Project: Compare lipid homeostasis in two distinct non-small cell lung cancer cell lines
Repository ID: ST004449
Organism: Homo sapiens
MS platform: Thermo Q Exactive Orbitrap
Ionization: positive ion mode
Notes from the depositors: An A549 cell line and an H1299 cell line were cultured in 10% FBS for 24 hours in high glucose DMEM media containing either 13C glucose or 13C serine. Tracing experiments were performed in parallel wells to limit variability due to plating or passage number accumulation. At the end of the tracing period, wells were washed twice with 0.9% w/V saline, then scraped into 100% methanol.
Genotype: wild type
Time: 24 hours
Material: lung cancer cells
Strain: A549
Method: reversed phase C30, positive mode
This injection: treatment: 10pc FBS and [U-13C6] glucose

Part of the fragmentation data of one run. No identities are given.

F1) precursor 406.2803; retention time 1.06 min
54.9883 (24), 71.9153 (31), 129.0182 (84), 137.8347 (28), 185.0808 (100), 236.7965 (31), 343.8643 (31)

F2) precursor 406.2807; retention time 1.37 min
76.9376 (48), 126.8269 (47), 174.0923 (59), 174.7910 (59), 185.0815 (100), 198.9780 (56), 220.1348 (54)

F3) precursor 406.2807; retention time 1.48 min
64.0387 (60), 66.9709 (65), 75.0053 (72), 129.0183 (100), 164.8523 (68)

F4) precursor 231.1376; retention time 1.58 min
60.0809 (100), 87.9989 (44), 103.1031 (49), 169.9515 (58)

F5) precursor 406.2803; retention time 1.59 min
67.0251 (35), 129.0179 (100), 172.0554 (42), 185.0809 (95), 253.2554 (45), 339.8775 (41), 348.2290 (52)

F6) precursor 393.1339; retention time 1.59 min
50.0041 (6), 84.0528 (7), 120.9563 (100), 163.0034 (93), 208.0616 (40)

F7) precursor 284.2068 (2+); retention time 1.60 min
59.0492 (30), 71.6605 (7), 77.4217 (6), 87.9761 (6), 89.0597 (100), 90.0628 (9), 98.3715 (7), 103.0752 (35), 130.2682 (6), 133.0858 (56), 147.1016 (16), 177.1123 (8), 204.8410 (8), 227.8891 (7), 239.1487 (50)

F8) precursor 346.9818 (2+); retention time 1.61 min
56.7841 (5), 77.4869 (4), 88.9036 (4), 111.0910 (5), 142.9385 (100), 164.9203 (69), 184.9854 (61), 251.7504 (5), 256.8594 (4), 262.8869 (15), 266.3970 (4), 304.9342 (6)

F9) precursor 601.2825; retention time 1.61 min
60.0808 (51), 231.1369 (100), 496.1859 (45), 517.4532 (48)

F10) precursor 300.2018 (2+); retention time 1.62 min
72.0808 (5), 89.0596 (100), 115.1229 (7), 133.0858 (59), 177.1121 (14), 283.1756 (21)

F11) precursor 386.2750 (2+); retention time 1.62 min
55.9402 (7), 59.0492 (40), 60.0809 (6), 60.1992 (6), 64.0216 (6), 77.2876 (6), 87.0440 (26), 88.8660 (7), 88.9705 (6), 89.0596 (100), 91.5826 (8), 102.9449 (9), 103.0752 (22), 105.6269 (7), 114.5114 (7), 133.0859 (35), 146.3077 (7), 147.1015 (24), 283.0692 (7)

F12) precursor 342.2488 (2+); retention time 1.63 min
55.7087 (7), 58.7698 (6), 59.0493 (50), 60.0808 (10), 62.9253 (8), 87.0440 (28), 89.0595 (100), 94.4357 (8), 96.4962 (8), 103.0755 (46), 131.0705 (9), 133.0858 (44), 147.1012 (25), 225.0624 (9), 225.0913 (9), 249.2479 (11), 297.1936 (10), 313.6278 (9)

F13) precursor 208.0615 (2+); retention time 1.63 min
58.7462 (10), 80.1866 (14), 84.9595 (35), 86.4814 (12), 89.9383 (12), 111.4702 (13), 120.9562 (100), 152.5432 (12)

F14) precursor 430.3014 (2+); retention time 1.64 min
54.7580 (5), 59.0492 (18), 60.0809 (100), 60.3751 (5), 63.9950 (5), 65.9481 (6), 74.0963 (9), 87.0440 (15), 89.0597 (67), 103.0755 (10), 104.5589 (6), 107.2671 (6), 113.1924 (6), 133.0860 (47), 147.1010 (14), 191.1271 (9), 233.4695 (7), 258.8728 (7)

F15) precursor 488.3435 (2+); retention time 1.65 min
50.7843 (8), 55.4986 (7), 55.6518 (9), 59.0493 (41), 73.0285 (12), 84.9169 (8), 87.0438 (8), 89.0595 (100), 93.4093 (8), 103.0755 (22), 120.9139 (11), 127.4959 (8), 133.0858 (35), 147.1008 (21), 271.5950 (10), 421.3324 (9)

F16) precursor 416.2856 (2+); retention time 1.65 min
53.7918 (8), 57.6807 (8), 59.3419 (8), 60.0808 (20), 60.3501 (9), 68.0047 (8), 74.0467 (10), 87.0439 (30), 88.9168 (10), 89.0595 (100), 91.9915 (15), 103.1678 (9), 122.9159 (11), 133.0857 (60), 215.1544 (12), 263.9803 (10), 327.2837 (11)

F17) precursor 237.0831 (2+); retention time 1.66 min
59.0492 (6), 87.0439 (7), 116.9678 (100), 134.9786 (13), 152.9881 (6), 195.0358 (32)

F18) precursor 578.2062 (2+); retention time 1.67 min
52.3033 (7), 53.8837 (6), 60.6096 (8), 79.6564 (8), 89.0596 (12), 120.9566 (37), 137.7900 (8), 163.0034 (71), 178.3170 (9), 195.8365 (9), 208.0613 (100), 236.5521 (11), 242.9417 (10), 242.9793 (8), 281.4406 (9), 355.9365 (10)

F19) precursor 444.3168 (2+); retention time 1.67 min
59.0492 (46), 60.0809 (8), 68.2456 (8), 73.0284 (7), 74.0962 (37), 87.0441 (11), 89.0596 (100), 92.0278 (8), 101.0591 (8), 103.0751 (39), 117.3111 (8), 133.0858 (35), 147.1012 (18), 161.1176 (11), 167.8304 (8), 191.1279 (9), 242.3816 (7), 270.1943 (8), 284.6577 (9), 286.4221 (8), 337.0301 (9)

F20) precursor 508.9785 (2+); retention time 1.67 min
59.0495 (8), 59.3166 (5), 87.0441 (8), 89.0594 (19), 89.0648 (6), 91.9971 (8), 92.0669 (6), 96.9830 (6), 133.0858 (14), 142.9382 (67), 143.8382 (7), 163.4120 (7), 164.9202 (100), 184.9852 (95), 224.4269 (7), 262.8882 (21), 272.2013 (6), 284.8695 (14), 304.9352 (38), 341.6018 (7), 346.9816 (20), 438.1402 (7)

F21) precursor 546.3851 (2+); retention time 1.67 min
83.9986 (8), 87.0439 (17), 89.0596 (100), 96.2284 (8), 101.0597 (13), 103.0752 (24), 103.4463 (10), 121.0380 (8), 133.0648 (11), 133.0860 (49), 147.1017 (24), 167.8084 (10), 177.1114 (12), 286.6396 (9), 305.5601 (13), 444.2283 (10), 461.8007 (11)

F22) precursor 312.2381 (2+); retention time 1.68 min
54.6897 (8), 57.0700 (16), 59.0493 (23), 66.4339 (9), 73.0282 (71), 78.6428 (8), 85.5603 (9), 87.0440 (51), 87.5545 (9), 89.0596 (100), 90.0628 (14), 101.0596 (27), 103.0751 (19), 121.0998 (10), 131.4796 (9), 133.0857 (48), 152.9423 (11), 177.1116 (11), 212.8287 (9), 239.1483 (35)

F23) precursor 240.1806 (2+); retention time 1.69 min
59.0493 (64), 89.0596 (24), 90.0629 (11), 103.0752 (100), 133.0856 (10), 147.1011 (16), 174.3988 (4), 223.1532 (10)

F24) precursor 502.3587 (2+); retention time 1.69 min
77.6030 (11), 86.1393 (13), 87.0439 (37), 88.8013 (10), 89.0596 (100), 101.0593 (20), 103.0752 (48), 133.0853 (29), 143.8256 (12), 144.0610 (13), 147.1016 (33), 206.3073 (12), 224.0177 (12), 225.0880 (14), 234.5213 (13), 238.6415 (14), 272.8411 (12), 296.8615 (17), 356.4809 (13), 418.0269 (14), 484.4955 (15), 495.8302 (28)

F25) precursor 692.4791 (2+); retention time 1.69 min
124.0908 (30), 133.0856 (100), 140.9657 (28), 147.1015 (45), 200.9892 (26), 245.5585 (31), 273.9817 (29), 308.6006 (27), 391.0350 (25), 487.0359 (28), 663.3991 (35), 753.0771 (32)

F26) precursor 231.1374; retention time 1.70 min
60.0810 (100), 68.0971 (39), 88.9599 (55), 104.0893 (56), 173.8935 (46)

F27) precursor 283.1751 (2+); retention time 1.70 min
89.0596 (100), 133.0857 (29), 177.1116 (7)

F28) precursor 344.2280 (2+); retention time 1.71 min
87.0439 (4), 89.0595 (100), 133.0858 (58), 177.1119 (15), 327.2011 (14)

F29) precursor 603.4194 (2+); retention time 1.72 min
87.0437 (24), 89.0597 (100), 101.0598 (15), 102.9611 (12), 103.0752 (21), 113.8619 (12), 133.0856 (48), 147.1017 (22), 187.8375 (15), 235.7666 (14), 337.9856 (14), 495.8338 (14), 505.7404 (13)

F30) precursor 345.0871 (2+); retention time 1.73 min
57.3723 (1), 60.2811 (1), 80.0558 (1), 88.8639 (1), 89.0595 (3), 90.0629 (1), 90.9774 (1), 103.0706 (1), 131.0874 (1), 133.0858 (1), 189.1205 (1), 208.5651 (1), 345.0862 (100)

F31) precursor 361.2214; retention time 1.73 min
111.0914 (11), 129.0181 (100), 139.0023 (6), 157.0128 (5), 162.9259 (4), 185.0810 (41), 208.8386 (5), 361.2193 (84)

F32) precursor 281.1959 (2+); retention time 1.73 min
53.8133 (5), 59.0493 (100), 79.3487 (5), 87.0441 (15), 89.0596 (62), 103.0752 (34), 134.0796 (5), 147.1016 (14), 197.6134 (6), 199.3463 (6), 205.5991 (6)

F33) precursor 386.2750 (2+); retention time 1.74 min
56.9344 (5), 59.0494 (47), 62.0008 (6), 66.0844 (5), 87.0439 (30), 89.0596 (100), 91.9983 (6), 96.4198 (7), 97.2099 (6), 101.0596 (10), 103.0752 (32), 117.7383 (6), 133.0858 (46), 147.1016 (20), 160.0862 (8), 207.0429 (7), 209.7762 (6), 224.6520 (7), 254.1213 (6), 366.8714 (7), 369.2482 (7)

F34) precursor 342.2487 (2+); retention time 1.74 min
59.0493 (55), 73.0647 (5), 84.9556 (5), 87.0440 (32), 87.0730 (4), 89.0596 (100), 101.0597 (7), 103.0750 (42), 103.7218 (5), 123.1731 (5), 133.0858 (38), 147.1013 (26), 191.1276 (7), 285.7796 (5), 325.2226 (7)

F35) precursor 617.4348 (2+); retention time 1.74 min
57.0700 (10), 59.0493 (71), 68.0413 (4), 73.0284 (16), 73.0647 (6), 87.0439 (22), 87.0803 (6), 89.0596 (100), 91.9919 (6), 94.0700 (5), 101.0596 (15), 101.0960 (13), 103.0753 (28), 129.0908 (4), 133.0858 (44), 145.1219 (14), 147.1015 (14), 148.1031 (4), 177.1120 (14), 191.1270 (10), 203.1627 (4)

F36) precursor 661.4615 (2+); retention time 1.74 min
57.0700 (8), 59.0492 (50), 73.0283 (7), 73.0648 (6), 85.0646 (9), 87.0440 (25), 87.0802 (7), 89.0595 (100), 90.0629 (5), 101.0595 (16), 101.0963 (12), 103.0751 (19), 116.0836 (4), 117.0906 (5), 129.0907 (5), 133.0855 (29), 147.1012 (10), 177.1116 (11), 191.1277 (8), 213.8006 (4), 339.1432 (4), 414.3965 (4)

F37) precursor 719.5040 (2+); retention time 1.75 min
57.0700 (12), 59.0493 (58), 73.0282 (10), 73.0650 (6), 87.0439 (16), 87.0806 (8), 89.0596 (100), 90.0633 (6), 92.7203 (5), 101.0596 (12), 101.0959 (15), 103.0753 (19), 115.1116 (5), 129.0911 (6), 133.0856 (42), 145.1220 (6), 147.1014 (19), 177.1116 (8), 191.1284 (8), 210.9969 (5), 259.5623 (5), 585.0013 (5)

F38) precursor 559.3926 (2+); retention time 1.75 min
57.0336 (5), 57.0699 (9), 59.0493 (60), 73.0283 (15), 73.0651 (4), 85.0644 (4), 87.0441 (21), 87.0619 (4), 87.0801 (4), 89.0595 (100), 101.0596 (16), 101.0960 (10), 103.0751 (22), 117.0909 (5), 129.0910 (6), 133.0856 (36), 147.1018 (11), 177.1123 (8), 371.9062 (4), 385.1213 (5), 470.8351 (5), 565.7371 (4)

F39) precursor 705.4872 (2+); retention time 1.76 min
55.0544 (7), 57.0700 (9), 59.0493 (63), 67.9658 (5), 73.0283 (11), 73.0648 (5), 83.0855 (7), 85.0648 (7), 87.0440 (25), 89.0596 (100), 91.9981 (5), 101.0594 (12), 101.0960 (8), 103.0751 (18), 117.0907 (6), 129.0904 (7), 133.0860 (31), 145.1228 (7), 147.1013 (12), 177.1116 (11), 191.1269 (8), 383.6832 (5)

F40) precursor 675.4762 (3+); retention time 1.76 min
145.1219 (75), 147.1015 (68), 154.9744 (16), 159.1381 (63), 177.1114 (100), 189.1486 (24), 191.1278 (74), 203.1646 (32), 205.1436 (30), 221.1391 (26), 249.1698 (21), 280.0541 (22), 355.7818 (22), 484.9390 (26), 732.6198 (29), 851.0791 (26), 1249.9994 (31)

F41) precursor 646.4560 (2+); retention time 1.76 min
55.0545 (6), 57.0337 (5), 57.0701 (13), 59.0493 (61), 73.0283 (11), 73.0646 (6), 85.0648 (7), 87.0439 (31), 87.0803 (8), 89.0596 (100), 101.0593 (16), 101.0960 (13), 103.0752 (28), 129.0908 (6), 131.0704 (4), 133.0858 (40), 145.1221 (11), 147.1016 (15), 159.1381 (6), 177.1121 (10), 191.1279 (9)

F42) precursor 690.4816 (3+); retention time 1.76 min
145.1222 (50), 145.7969 (12), 147.1012 (65), 153.3805 (14), 159.1372 (31), 161.1171 (23), 164.2457 (12), 177.1118 (100), 189.1484 (31), 191.1277 (82), 203.1646 (17), 205.1432 (30), 205.6345 (13), 249.1686 (18), 418.4341 (19), 467.9829 (26), 755.6131 (22), 1086.1528 (25), 1185.7346 (26), 1267.0237 (24), 1273.4874 (30)

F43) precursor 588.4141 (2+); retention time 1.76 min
55.0544 (6), 57.0336 (8), 57.0701 (10), 59.0493 (72), 73.0283 (13), 73.0648 (10), 85.0647 (4), 87.0440 (27), 87.0804 (9), 89.0595 (100), 101.0594 (19), 101.0958 (9), 103.0753 (24), 115.0753 (6), 117.0910 (7), 129.0911 (6), 131.0704 (5), 133.0856 (42), 145.1221 (9), 147.1011 (11), 177.1120 (13), 191.1280 (7)

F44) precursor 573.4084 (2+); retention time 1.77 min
55.0543 (7), 57.0336 (6), 57.0700 (8), 59.0493 (73), 73.0283 (17), 73.0646 (8), 85.0649 (5), 87.0442 (19), 87.0620 (4), 87.0802 (7), 89.0596 (100), 101.0598 (16), 101.0960 (7), 103.0754 (29), 117.0905 (4), 129.0908 (5), 133.0860 (39), 145.1222 (10), 147.1013 (15), 159.1374 (5), 177.1126 (11), 191.1281 (6)

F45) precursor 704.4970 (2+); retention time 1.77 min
55.0544 (10), 57.0338 (6), 57.0700 (15), 59.0493 (83), 73.0283 (15), 73.0649 (5), 83.0856 (7), 87.0440 (29), 89.0596 (100), 101.0595 (17), 101.0959 (15), 103.0754 (29), 115.1119 (4), 117.0909 (5), 131.0699 (4), 131.1060 (4), 133.0859 (41), 145.1222 (12), 147.1015 (15), 159.1378 (8), 177.1118 (14), 191.1274 (10)

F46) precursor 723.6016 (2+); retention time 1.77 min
51.3629 (1), 53.8875 (1), 57.0701 (2), 59.0494 (15), 73.0282 (3), 80.1437 (1), 87.0438 (5), 89.0595 (19), 91.9974 (2), 101.0597 (2), 101.0961 (2), 103.0752 (6), 129.0912 (2), 133.0859 (5), 141.3431 (2), 145.1225 (3), 147.1017 (4), 191.1273 (2), 288.5904 (2), 299.6048 (2), 478.0056 (2), 723.5992 (100)

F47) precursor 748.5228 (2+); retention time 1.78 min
55.0543 (10), 57.0337 (8), 57.0701 (7), 59.0493 (87), 73.0282 (15), 73.0646 (8), 87.0440 (23), 87.0803 (7), 89.0596 (100), 101.0598 (21), 101.0959 (19), 103.0754 (26), 105.0701 (7), 117.0907 (8), 133.0859 (34), 145.1221 (14), 147.1016 (13), 177.1124 (7), 384.3240 (10), 385.3275 (24), 386.3311 (8), 402.3536 (10)

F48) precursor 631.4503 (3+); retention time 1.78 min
131.1064 (17), 133.0858 (100), 145.1222 (34), 147.1016 (47), 159.1374 (30), 173.1168 (11), 177.1121 (32), 189.1478 (10), 191.1275 (31), 203.1641 (10), 205.1434 (15), 235.1548 (15), 249.1704 (13), 256.1543 (9), 279.1798 (11), 299.9830 (11), 386.9761 (10), 427.0219 (11), 516.4127 (11), 991.1682 (12), 1200.1952 (14), 1696.7764 (14)

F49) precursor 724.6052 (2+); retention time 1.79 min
57.0701 (3), 57.4290 (3), 59.0492 (22), 68.0549 (3), 73.0284 (3), 87.0439 (7), 89.0596 (40), 101.0595 (3), 103.0755 (9), 117.0907 (4), 133.0856 (18), 133.5111 (3), 147.1019 (6), 159.1384 (4), 166.3984 (3), 177.1126 (4), 189.1471 (3), 225.5127 (3), 242.4033 (3), 355.9699 (3), 537.9239 (3), 724.6028 (100)

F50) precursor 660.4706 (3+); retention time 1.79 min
145.1223 (64), 147.1012 (99), 159.1375 (59), 161.1171 (35), 161.7690 (17), 177.1116 (100), 188.4088 (17), 189.1491 (30), 191.1280 (85), 194.4622 (17), 203.1647 (23), 205.1434 (40), 221.8672 (21), 224.1337 (23), 438.7421 (35), 526.2750 (32), 696.1630 (27), 1183.7732 (34)

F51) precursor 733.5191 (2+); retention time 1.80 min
57.0700 (13), 59.0493 (76), 73.0284 (13), 73.0648 (7), 87.0440 (20), 87.0805 (9), 89.0596 (100), 101.0596 (15), 101.0962 (18), 103.0751 (33), 133.0862 (30), 145.1221 (10), 147.1014 (16), 159.1376 (8), 177.1113 (7), 191.1281 (11), 384.3252 (12), 385.3280 (22), 401.3528 (7), 402.3550 (9), 482.9737 (7), 697.9214 (7)

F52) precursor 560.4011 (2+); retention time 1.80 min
87.0439 (36), 89.0596 (100), 91.9922 (7), 100.1958 (6), 101.0595 (33), 101.0959 (6), 103.0750 (41), 115.0752 (8), 117.0908 (8), 127.0751 (9), 133.0857 (49), 145.0861 (10), 145.1231 (7), 147.1016 (32), 191.1282 (10), 242.4920 (6), 298.8434 (6), 355.0315 (6), 403.6972 (6), 897.6487 (7), 959.3616 (8), 1062.2462 (7)

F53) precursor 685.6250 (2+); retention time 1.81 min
59.0492 (36), 73.0284 (6), 87.0438 (10), 89.0595 (55), 101.0595 (7), 101.0960 (11), 103.0753 (11), 105.0698 (55), 117.0697 (11), 122.0960 (6), 131.0854 (7), 133.0856 (19), 137.9573 (6), 147.1017 (6), 177.1111 (9), 324.7002 (6), 355.2989 (9), 384.3254 (56), 386.3405 (100), 401.3507 (13), 403.3655 (7), 457.2049 (6)

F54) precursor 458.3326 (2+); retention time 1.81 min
57.0337 (11), 59.0493 (100), 73.0647 (10), 83.0490 (9), 87.0440 (50), 89.0596 (100), 101.0596 (52), 103.0754 (49), 115.0752 (11), 117.0910 (9), 127.0750 (9), 131.0702 (12), 133.0857 (34), 141.0926 (8), 147.1016 (36), 161.1175 (9), 263.2396 (9), 324.2808 (9), 408.6270 (8), 424.8395 (8), 426.9054 (8), 484.9592 (8)

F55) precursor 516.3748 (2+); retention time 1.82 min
73.0284 (11), 87.0440 (32), 89.0596 (100), 91.9915 (9), 101.0598 (39), 101.0960 (12), 103.0752 (46), 115.0751 (14), 117.0911 (10), 127.0752 (8), 133.0858 (35), 141.0912 (10), 145.0854 (11), 145.1221 (11), 147.1012 (25), 161.1173 (16), 177.1128 (9), 205.1430 (10), 323.1173 (8), 344.8447 (8), 538.5576 (8), 703.1260 (8)

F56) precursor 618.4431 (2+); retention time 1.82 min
55.0542 (8), 59.0494 (57), 73.0284 (13), 73.0647 (9), 83.0488 (7), 85.6513 (8), 87.0440 (22), 87.0804 (8), 89.0595 (100), 101.0597 (31), 101.0965 (15), 103.0753 (30), 111.2351 (7), 129.0546 (8), 129.2113 (6), 133.0859 (29), 147.1015 (26), 149.0444 (7), 178.1465 (7), 201.1106 (10), 344.0122 (9), 483.9037 (8)

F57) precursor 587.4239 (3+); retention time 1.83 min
133.0856 (100), 139.2888 (16), 140.8759 (18), 145.1220 (33), 147.1013 (49), 159.1374 (48), 162.6790 (22), 177.1122 (56), 189.1476 (25), 191.1272 (51), 194.2124 (19), 203.1629 (21), 205.1434 (29), 207.4481 (22), 222.0083 (22), 226.2760 (22), 249.1703 (25), 346.6333 (31), 505.4786 (33), 673.5263 (27), 1232.4473 (39), 1447.4686 (37)

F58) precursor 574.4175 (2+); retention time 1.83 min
85.0646 (9), 87.0440 (39), 89.0596 (100), 91.9979 (9), 97.0650 (14), 101.0595 (43), 101.0959 (16), 103.0751 (45), 115.0748 (11), 117.0911 (11), 131.1063 (11), 133.0857 (47), 145.1215 (9), 147.1012 (22), 147.6426 (8), 159.1018 (9), 177.1127 (13), 484.4506 (10), 576.3475 (8), 675.3548 (9), 716.8025 (10), 770.6675 (9)

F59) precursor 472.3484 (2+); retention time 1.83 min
84.0628 (8), 87.0439 (58), 89.0597 (100), 89.9974 (8), 101.0596 (77), 101.0959 (15), 103.0753 (60), 115.0749 (17), 117.0911 (20), 117.9714 (9), 133.0857 (34), 145.1223 (24), 147.1014 (25), 161.1184 (10), 177.1126 (13), 309.5092 (10), 354.4161 (9), 715.7056 (10)

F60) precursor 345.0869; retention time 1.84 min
89.0595 (1), 154.8400 (1), 161.1503 (1), 272.0980 (1), 285.0182 (1), 328.2014 (1), 345.0864 (100)

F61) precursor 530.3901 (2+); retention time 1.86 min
87.0439 (27), 89.0595 (100), 101.0596 (37), 103.0750 (39), 115.0752 (10), 115.1120 (7), 117.0903 (21), 120.8475 (7), 133.0858 (33), 143.9532 (8), 145.1214 (19), 147.1019 (16), 159.1373 (14), 161.1168 (9), 241.6985 (8), 271.6865 (9), 585.5161 (10), 610.1118 (11), 808.1365 (10), 822.4601 (10), 867.4916 (11)

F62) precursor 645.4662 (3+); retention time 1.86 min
133.2983 (42), 147.1006 (78), 159.1380 (48), 171.4194 (52), 243.6887 (60), 246.1652 (56), 261.2115 (65), 431.3750 (65), 434.5004 (63), 483.0528 (79), 562.5351 (70), 942.2931 (83), 1362.1211 (100), 1472.8705 (90), 1759.5203 (95)

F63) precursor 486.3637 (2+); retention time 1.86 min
53.1795 (7), 55.0543 (13), 57.0702 (16), 59.0493 (100), 59.2245 (7), 72.2417 (8), 87.0439 (33), 87.0804 (17), 88.9147 (9), 89.0596 (76), 101.0599 (33), 101.0961 (23), 103.0752 (36), 115.0751 (10), 133.0858 (28), 147.1009 (14), 159.1369 (12), 202.6801 (9), 252.5656 (10), 271.8628 (9), 367.7617 (12), 403.6982 (11)
